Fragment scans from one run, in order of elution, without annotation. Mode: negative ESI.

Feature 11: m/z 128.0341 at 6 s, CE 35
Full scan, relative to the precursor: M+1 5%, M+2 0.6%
mz            norm. int.
---------------------------
128.034       100
82.029        3
68.994        1
84.044        1
58.993        1

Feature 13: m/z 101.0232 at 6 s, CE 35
mz            norm. int.
---------------------------
56.995        100
60.992        67
101.023       27
61.987        9
73.028        7
57.033        7
71.013        6
99.042        4
83.012        2
59.013        2
56.927        2

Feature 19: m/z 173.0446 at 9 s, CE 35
mz            norm. int.
---------------------------
154.946       100
131.081       62
87.007        18
155.946       14
129.055       13
173.045       12
111.080       10
111.044       10
127.112       8
155.034       7
99.043        7
94.979        7
98.955        6
129.103       6
85.029        6
119.055       5

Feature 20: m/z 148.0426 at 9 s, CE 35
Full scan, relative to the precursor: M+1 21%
mz            norm. int.
---------------------------
121.028       100
65.997        79
116.643       71
58.426        67
62.279        66
72.266        63
50.863        61
64.709        59

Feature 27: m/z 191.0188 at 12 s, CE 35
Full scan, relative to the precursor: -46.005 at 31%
mz            norm. int.
---------------------------
111.008       100
87.008        53
129.019       22
179.074       19
85.028        18
69.888        17
101.863       17
164.860       16
70.963        15

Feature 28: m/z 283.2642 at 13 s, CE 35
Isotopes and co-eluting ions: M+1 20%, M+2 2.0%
mz            norm. int.
---------------------------
283.264       100
166.054       1

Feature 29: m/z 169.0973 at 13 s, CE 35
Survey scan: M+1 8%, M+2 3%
mz            norm. int.
---------------------------
169.097       100
71.012        8
140.070       3
66.034        3
125.071       2
68.013        2
81.952        2
128.034       2
139.050       2
118.097       1
118.948       1
65.094        1

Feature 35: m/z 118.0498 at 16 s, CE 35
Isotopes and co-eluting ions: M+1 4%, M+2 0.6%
mz            norm. int.
---------------------------
74.023        100
72.008        89
118.050       50
72.044        3
73.011        2
73.028        1
100.924       1
70.028        1
75.027        1

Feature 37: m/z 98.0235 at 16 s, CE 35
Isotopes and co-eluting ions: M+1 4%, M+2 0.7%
mz            norm. int.
---------------------------
98.023        100
70.029        3
68.995        2
59.012        1

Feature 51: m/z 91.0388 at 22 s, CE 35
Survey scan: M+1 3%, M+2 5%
mz            norm. int.
---------------------------
59.013        100
72.992        37
89.023        23
71.013        21
58.005        17
91.039        17
74.989        5
71.065        2

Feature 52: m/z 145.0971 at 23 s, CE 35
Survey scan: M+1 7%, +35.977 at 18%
mz            norm. int.
---------------------------
145.097       100
102.055       24
128.034       18
101.071       11
56.995        11
101.059       5
127.050       4
74.024        4
83.049        4
84.044        3
118.029       2
74.963        2
59.013        2
102.019       2
108.989       1
100.984       1
98.023        1
87.008        1

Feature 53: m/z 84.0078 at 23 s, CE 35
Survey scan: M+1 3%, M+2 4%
mz            norm. int.
---------------------------
84.008        100
75.246        51
64.612        50
57.946        48
56.786        48
66.102        48
56.359        44
51.827        38

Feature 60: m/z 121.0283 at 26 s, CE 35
mz            norm. int.
---------------------------
121.028       100
94.029        8
93.033        6
65.033        2
50.917        2

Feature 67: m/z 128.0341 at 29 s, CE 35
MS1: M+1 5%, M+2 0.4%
mz            norm. int.
---------------------------
128.034       100
82.028        3
58.993        1
84.044        1
64.075        1

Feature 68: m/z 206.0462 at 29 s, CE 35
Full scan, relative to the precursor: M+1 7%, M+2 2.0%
mz            norm. int.
---------------------------
166.053       100
79.956        7

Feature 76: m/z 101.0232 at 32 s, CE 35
mz            norm. int.
---------------------------
56.995        100
60.992        57
101.023       31
57.033        8
73.028        6
99.042        6
71.013        6
61.987        4
59.013        3
92.988        2

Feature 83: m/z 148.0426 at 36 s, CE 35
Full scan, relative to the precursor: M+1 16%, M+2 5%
mz            norm. int.
---------------------------
64.788        100
96.074        88
91.267        85
67.867        83
85.857        83
80.658        78

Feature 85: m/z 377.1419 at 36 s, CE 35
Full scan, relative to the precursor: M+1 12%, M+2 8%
mz            norm. int.
---------------------------
166.053       100
79.956        5
166.030       2

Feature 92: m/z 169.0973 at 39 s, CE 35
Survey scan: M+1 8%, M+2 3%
mz            norm. int.
---------------------------
169.097       100
71.012        7
140.070       3
66.034        2
82.029        2
68.013        2
81.952        2
147.140       1
71.009        1
62.900        1
91.886        1
58.018        1
60.987        1

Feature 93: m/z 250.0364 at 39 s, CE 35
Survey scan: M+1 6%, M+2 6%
mz            norm. int.
---------------------------
166.053       100
79.956        3
166.033       2
206.048       1
103.085       1
116.119       1
64.093        1

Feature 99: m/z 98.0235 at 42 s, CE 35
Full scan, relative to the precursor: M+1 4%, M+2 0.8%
mz            norm. int.
---------------------------
98.023        100
70.028        3
68.994        1
59.012        1
60.992        1

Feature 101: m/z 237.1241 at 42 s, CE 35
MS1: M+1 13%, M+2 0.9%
mz            norm. int.
---------------------------
166.053       100
237.124       45
193.134       7
79.956        4
166.111       1

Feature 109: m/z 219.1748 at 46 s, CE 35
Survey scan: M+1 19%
mz            norm. int.
---------------------------
219.175       100
193.385       2
86.490        2
92.624        2
89.698        1
67.714        1
62.408        1
57.304        1
67.622        1
71.838        1
69.498        1
51.210        1
52.619        1

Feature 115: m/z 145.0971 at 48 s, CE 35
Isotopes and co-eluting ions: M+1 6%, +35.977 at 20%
mz            norm. int.
---------------------------
145.097       100
102.055       24
128.034       16
56.995        8
101.070       7
101.060       5
127.050       4
74.023        4
83.049        4
60.992        2
87.007        2
100.984       2
84.044        2
127.039       2
59.013        2
100.039       2
118.028       1
74.963        1
109.040       1

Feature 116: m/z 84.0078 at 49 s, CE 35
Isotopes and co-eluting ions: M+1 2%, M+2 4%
mz            norm. int.
---------------------------
72.779        100
53.411        98
66.841        96
52.553        82
52.572        79

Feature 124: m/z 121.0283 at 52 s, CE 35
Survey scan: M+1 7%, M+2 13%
mz            norm. int.
---------------------------
121.028       100
94.029        6
93.033        5
79.956        3
109.066       2
54.947        2
71.012        2

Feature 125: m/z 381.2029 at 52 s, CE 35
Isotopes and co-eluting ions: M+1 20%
mz            norm. int.
---------------------------
237.124       100
87.044        13
193.134       6
169.097       3
237.100       3
170.101       3
166.053       2
298.163       2
302.753       2
237.219       2
252.986       2

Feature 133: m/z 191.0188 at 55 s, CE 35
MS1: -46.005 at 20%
mz            norm. int.
---------------------------
111.008       100
87.007        45
166.053       27
85.028        21
140.165       20
128.867       18
51.054        14

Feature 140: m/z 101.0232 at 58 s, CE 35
mz            norm. int.
---------------------------
56.994        100
60.992        60
101.023       29
57.033        10
73.028        7
71.013        7
99.041        4
61.987        4
73.039        2

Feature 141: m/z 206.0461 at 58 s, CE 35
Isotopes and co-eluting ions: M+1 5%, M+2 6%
mz            norm. int.
---------------------------
166.053       100
79.956        7
166.024       1
83.977        1

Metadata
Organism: Saccharomyces cerevisiae
MS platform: Thermo Q Exactive Orbitrap
Preparation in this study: Cells washed with ammonium acetate, extracted in 80% methanol at -80C, dried and reconstituted in 50% acetonitrile; HILIC (ZIC-pHILIC, pH 9.7) on Vanquish UHPLC with Q Exactive, polarity switching, full scan 70-1000.
Extract: 80% methanol
Medium: yeast Synthetic Complete Medium
Genotype: histone H3 H113N mutant
Material: yeast cells
Title: A pathogenic role for histone H3 copper reductase activity in a yeast model of Friedreich’s Ataxia
